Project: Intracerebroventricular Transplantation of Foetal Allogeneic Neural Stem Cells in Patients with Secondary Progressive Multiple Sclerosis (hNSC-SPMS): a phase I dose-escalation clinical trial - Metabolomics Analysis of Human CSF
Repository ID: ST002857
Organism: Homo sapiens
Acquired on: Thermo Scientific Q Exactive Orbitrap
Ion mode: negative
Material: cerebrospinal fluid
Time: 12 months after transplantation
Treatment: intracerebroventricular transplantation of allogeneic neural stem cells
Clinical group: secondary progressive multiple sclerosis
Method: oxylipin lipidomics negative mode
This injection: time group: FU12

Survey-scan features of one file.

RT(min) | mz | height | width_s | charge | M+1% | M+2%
0.55 | 263.9175 | 7.1e4 | 3 | - | - | -
0.55 | 200.9887 | 6.5e4 | 4 | - | - | -
0.55 | 298.8842 | 5.9e4 | 3 | - | - | -
0.55 | 286.9576 | 5.7e4 | 3 | - | - | -
0.55 | 218.9664 | 3.9e4 | 2 | - | - | -
0.55 | 241.1195 | 3.6e4 | 10 | - | - | -
0.55 | 289.9234 | 3.6e4 | 3 | - | - | -
0.55 | 220.9239 | 3.0e4 | 2 | - | - | -
0.55 | 597.0111 | 3.0e4 | 7 | - | - | -
0.55 | 307.9073 | 2.2e5 | 4 | - | - | -
0.55 | 276.9542 | 1.5e5 | 3 | - | - | -
0.55 | 289.9494 | 1.1e5 | 3 | 1 | 27 | -
0.55 | 290.9344 | 1.0e5 | 4 | - | - | -
0.55 | 361.8920 | 9.2e4 | 3 | - | - | -
0.55 | 139.9829 | 8.6e4 | 4 | - | - | -
0.55 | 158.9959 | 8.3e4 | 4 | - | - | -
0.55 | 280.9126 | 6.2e4 | 3 | - | - | -
0.55 | 308.8863 | 6.1e4 | 3 | - | - | -
0.55 | 142.9826 | 5.7e4 | 4 | - | - | -
0.55 | 416.9104 | 5.7e4 | 2 | - | - | -
0.55 | 296.8772 | 5.4e4 | 3 | - | - | -
0.55 | 243.0360 | 5.2e4 | 3 | - | - | -
0.55 | 302.9143 | 5.0e4 | 3 | - | - | -
0.55 | 504.8711 | 4.8e4 | 4 | - | - | -
0.55 | 344.8883 | 4.6e4 | 2 | - | - | -
0.55 | 287.9698 | 3.9e4 | 2 | - | - | -
0.55 | 518.8957 | 3.7e4 | 2 | - | - | -
0.55 | 212.0048 | 3.4e4 | 3 | - | - | -
0.55 | 286.9753 | 3.1e4 | 2 | - | - | -
0.56 | 418.8896 | 2.6e5 | 3 | 1 | 32 | 51
0.56 | 171.0142 | 2.6e5 | 4 | - | - | -
0.56 | 278.9152 | 1.6e5 | 4 | - | - | -
0.56 | 294.8802 | 1.1e5 | 4 | - | - | -
0.56 | 473.9263 | 1.1e5 | 2 | - | - | -
0.56 | 421.8881 | 1.0e5 | 3 | - | - | -
0.56 | 256.9642 | 8.9e4 | 3 | - | - | -
0.56 | 314.9700 | 8.3e4 | 3 | - | - | -
0.56 | 516.8974 | 8.0e4 | 2 | - | - | -
0.56 | 376.9106 | 7.9e4 | 2 | - | - | -
0.56 | 529.0914 | 7.8e4 | 3 | 1 | 53 | -
0.56 | 269.9596 | 7.6e4 | 3 | - | - | -
0.56 | 308.9051 | 7.5e4 | 4 | - | - | -
0.56 | 422.8869 | 6.2e4 | 3 | - | - | -
0.56 | 260.9188 | 6.1e4 | 4 | - | - | -
0.56 | 498.9407 | 5.9e4 | 2 | - | - | -
0.56 | 428.9164 | 5.5e4 | 2 | - | - | -
0.56 | 330.9754 | 5.0e4 | 2 | - | - | -
0.56 | 175.9680 | 5.0e4 | 4 | - | - | -
0.56 | 534.8694 | 4.9e4 | 2 | - | - | -
0.56 | 116.9849 | 4.7e4 | 5 | - | - | -
0.56 | 310.9861 | 4.6e4 | 2 | - | - | -
0.56 | 517.8991 | 4.6e4 | 2 | - | - | -
0.56 | 330.9495 | 4.6e4 | 2 | - | - | -
0.56 | 305.9274 | 4.6e4 | 3 | - | - | -
0.56 | 434.8675 | 4.5e4 | 2 | - | - | -
0.56 | 500.9392 | 4.1e4 | 2 | - | - | -
0.56 | 331.0013 | 4.0e4 | 2 | - | - | -
0.56 | 309.9048 | 4.0e4 | 3 | - | - | -
0.56 | 643.0721 | 3.4e4 | 2 | - | - | -
0.56 | 257.9776 | 3.2e4 | 2 | - | - | -
0.56 | 280.9220 | 2.8e4 | 2 | - | - | -
0.56 | 536.8668 | 2.6e4 | 1 | - | - | -
0.56 | 284.9956 | 2.6e5 | 3 | 1 | 27 | 27
0.56 | 358.9448 | 2.5e5 | 3 | 1 | 39 | 43
0.56 | 384.9605 | 2.3e5 | 3 | - | - | -
0.56 | 164.9341 | 2.2e5 | 4 | 1 | 16 | -
0.56 | 472.9251 | 1.9e5 | 2 | - | - | -
0.56 | 502.9181 | 1.7e5 | 2 | 1 | 40 | 24
0.56 | 501.9216 | 1.6e5 | 2 | - | - | -
0.56 | 136.9390 | 1.5e5 | 4 | - | - | -
0.56 | 216.9689 | 1.5e5 | 3 | 1 | 23 | -
0.56 | 120.9536 | 1.4e5 | 4 | - | - | -
0.56 | 278.9251 | 1.2e5 | 3 | - | - | -
0.56 | 217.0202 | 1.2e5 | 4 | - | - | -
0.56 | 474.9228 | 1.2e5 | 2 | 1 | 51 | -
0.56 | 458.8694 | 1.1e5 | 2 | - | - | -
0.56 | 231.9161 | 1.1e5 | 3 | - | - | -
0.56 | 155.9780 | 1.1e5 | 4 | - | - | -
0.56 | 385.9619 | 1.0e5 | 2 | - | - | -
0.56 | 234.9351 | 9.9e4 | 3 | - | - | -
0.56 | 459.8711 | 9.3e4 | 3 | - | - | -
0.56 | 126.9876 | 9.2e4 | 4 | - | - | -
0.56 | 426.9192 | 9.1e4 | 2 | - | - | -
0.56 | 294.9466 | 8.9e4 | 3 | - | - | -
0.56 | 503.8676 | 8.8e4 | 2 | - | - | -
0.56 | 398.9759 | 8.5e4 | 2 | - | - | -
0.56 | 243.9800 | 8.2e4 | 3 | - | - | -
0.56 | 390.9170 | 8.2e4 | 2 | - | - | -
0.56 | 253.9645 | 7.7e4 | 3 | - | - | -
0.56 | 157.9992 | 7.7e4 | 4 | - | - | -
0.56 | 391.8838 | 7.6e4 | 3 | - | - | -
0.56 | 401.9504 | 6.7e4 | 2 | - | - | -
0.56 | 316.9854 | 6.5e4 | 3 | - | - | -
0.56 | 297.8784 | 5.8e4 | 3 | - | - | -
0.56 | 313.9222 | 5.8e4 | 3 | - | - | -
0.56 | 266.8855 | 5.5e4 | 3 | - | - | -
0.56 | 461.8681 | 5.1e4 | 2 | - | - | -
0.56 | 369.9605 | 5.1e4 | 2 | - | - | -
0.56 | 230.9089 | 5.0e4 | 3 | - | - | -
0.56 | 460.8677 | 4.8e4 | 2 | - | - | -
0.56 | 361.9430 | 4.5e4 | 2 | - | - | -
0.56 | 173.0118 | 4.0e4 | 3 | - | - | -
0.56 | 197.0050 | 3.9e4 | 3 | - | - | -
0.56 | 158.7680 | 3.8e4 | 4 | - | - | -
0.56 | 192.1137 | 3.7e4 | 10 | - | - | -
0.56 | 393.8934 | 3.6e4 | 2 | - | - | -
0.56 | 161.9786 | 3.3e4 | 3 | - | - | -
0.56 | 535.8701 | 3.3e4 | 2 | - | - | -
0.56 | 185.0301 | 3.3e4 | 3 | - | - | -
0.56 | 214.9530 | 3.2e4 | 2 | - | - | -
0.56 | 192.9754 | 3.1e4 | 3 | - | - | -
0.56 | 427.9024 | 2.8e4 | 2 | - | - | -
0.56 | 130.0041 | 2.8e4 | 2 | - | - | -
0.57 | 114.9873 | 3.4e5 | 5 | - | - | -
0.57 | 131.9834 | 3.1e5 | 5 | - | - | -
0.57 | 255.9801 | 1.2e5 | 3 | - | - | -
0.57 | 277.9039 | 1.1e5 | 4 | - | - | -
0.57 | 184.9028 | 9.5e4 | 4 | - | - | -
0.57 | 102.9874 | 7.6e4 | 5 | - | - | -
0.57 | 247.9113 | 7.1e4 | 4 | - | - | -
0.57 | 173.0298 | 6.5e4 | 5 | - | - | -
0.57 | 279.9118 | 6.2e4 | 4 | - | - | -
0.57 | 427.9201 | 6.1e4 | 2 | - | - | -
0.57 | 229.0204 | 5.0e4 | 3 | - | - | -
0.57 | 230.1510 | 4.8e4 | 2 | - | - | -
0.57 | 266.9250 | 4.8e4 | 2 | - | - | -
0.57 | 183.1132 | 3.9e4 | 10 | - | - | -
0.57 | 670.0295 | 3.1e4 | 7 | - | - | -
0.58 | 426.9321 | 2.1e5 | 3 | - | - | -
0.58 | 380.9267 | 1.5e5 | 3 | - | - | -
0.58 | 457.8744 | 1.3e5 | 4 | - | - | -
0.58 | 259.0786 | 1.1e5 | 2 | - | - | -
0.58 | 412.8764 | 1.0e5 | 3 | - | - | -
0.58 | 427.9329 | 1.0e5 | 2 | - | - | -
0.58 | 428.9302 | 8.5e4 | 2 | - | - | -
0.58 | 452.9479 | 7.1e4 | 3 | - | - | -
0.58 | 382.9241 | 5.8e4 | 2 | - | - | -
0.58 | 456.9247 | 5.5e4 | 2 | - | - | -
0.58 | 455.9285 | 5.2e4 | 2 | - | - | -
0.58 | 277.9156 | 4.9e4 | 3 | - | - | -
0.58 | 239.1147 | 4.2e4 | 3 | - | - | -
0.58 | 270.9922 | 1.8e5 | 2 | - | - | -
0.58 | 440.8837 | 1.6e5 | 1 | - | - | -
0.58 | 343.8937 | 1.5e5 | 2 | - | - | -
0.58 | 232.9233 | 1.5e5 | 4 | - | - | -
0.58 | 523.9167 | 1.1e5 | 2 | - | - | -
0.58 | 312.9517 | 1.1e5 | 2 | - | - | -
0.58 | 606.0387 | 1.0e5 | 5 | 1 | 38 | -
0.58 | 591.9041 | 1.0e5 | 2 | - | - | -
0.58 | 232.9316 | 9.7e4 | 2 | - | - | -
0.58 | 224.9864 | 6.9e4 | 1 | - | - | -
0.58 | 413.8777 | 4.7e4 | 3 | - | - | -
0.58 | 680.0572 | 4.6e4 | 6 | - | - | -
0.59 | 411.8810 | 2.6e5 | 2 | - | - | -
0.59 | 380.9390 | 2.2e5 | 1 | - | - | -
0.59 | 546.9068 | 2.2e5 | 1 | - | - | -
0.59 | 292.9745 | 1.7e5 | 1 | - | - | -
0.59 | 216.9368 | 1.6e5 | 1 | - | - | -
0.59 | 242.9434 | 1.1e5 | 2 | - | - | -
0.59 | 338.9797 | 1.0e5 | 1 | - | - | -
0.59 | 508.8712 | 8.8e4 | 2 | - | - | -
0.59 | 644.8462 | 8.8e4 | 1 | - | - | -
0.59 | 479.8685 | 8.3e4 | 1 | - | - | -
0.59 | 306.9900 | 8.1e4 | 1 | - | - | -
0.59 | 576.8594 | 8.0e4 | 2 | - | - | -
0.59 | 428.9485 | 7.7e4 | 1 | - | - | -
0.59 | 310.9311 | 6.7e4 | 2 | - | - | -
0.59 | 192.9282 | 6.3e4 | 2 | - | - | -
0.59 | 159.1867 | 5.9e4 | 3 | - | - | -
0.59 | 116.9330 | 4.9e4 | 3 | - | - | -
0.59 | 144.0656 | 2.9e4 | 3 | - | - | -
0.59 | 365.8880 | 2.6e5 | 2 | - | - | -
0.59 | 581.1409 | 2.0e5 | 37 | 1 | 51 | -
0.59 | 258.9158 | 1.8e5 | 2 | - | - | -
0.59 | 406.9672 | 1.7e5 | 2 | - | - | -
0.59 | 329.9017 | 1.5e5 | 2 | - | - | -
0.59 | 433.8753 | 1.4e5 | 2 | - | - | -
0.59 | 297.9006 | 1.3e5 | 2 | - | - | -
0.59 | 530.8656 | 1.2e5 | 2 | - | - | -
0.59 | 254.9263 | 1.1e5 | 2 | - | - | -
0.59 | 501.8628 | 1.1e5 | 2 | - | - | -
0.59 | 378.9173 | 1.1e5 | 2 | - | - | -
0.59 | 145.0971 | 1.1e5 | 2 | - | - | -
0.59 | 569.8497 | 1.0e5 | 2 | - | - | -
0.59 | 261.9141 | 1.0e5 | 2 | - | - | -
0.59 | 420.9830 | 7.4e4 | 2 | - | - | -
0.59 | 507.8757 | 6.3e4 | 1 | - | - | -
0.59 | 337.8933 | 6.3e4 | 2 | - | - | -
0.59 | 371.9012 | 6.1e4 | 2 | - | - | -
0.59 | 154.9952 | 5.2e4 | 2 | - | - | -
0.59 | 336.9420 | 4.6e4 | 2 | - | - | -
0.59 | 731.1776 | 3.8e4 | 2 | - | - | -
0.60 | 360.9742 | 3.2e5 | 2 | - | - | -
0.60 | 292.9869 | 2.5e5 | 3 | - | - | -
0.60 | 428.9615 | 2.4e5 | 2 | - | - | -
0.60 | 496.9503 | 2.3e5 | 2 | - | - | -
0.60 | 171.0266 | 2.2e5 | 2 | - | - | -
0.60 | 462.8782 | 1.7e5 | 2 | - | - | -
0.60 | 598.8533 | 1.4e5 | 2 | - | - | -
0.60 | 734.8280 | 1.4e5 | 1 | - | - | -
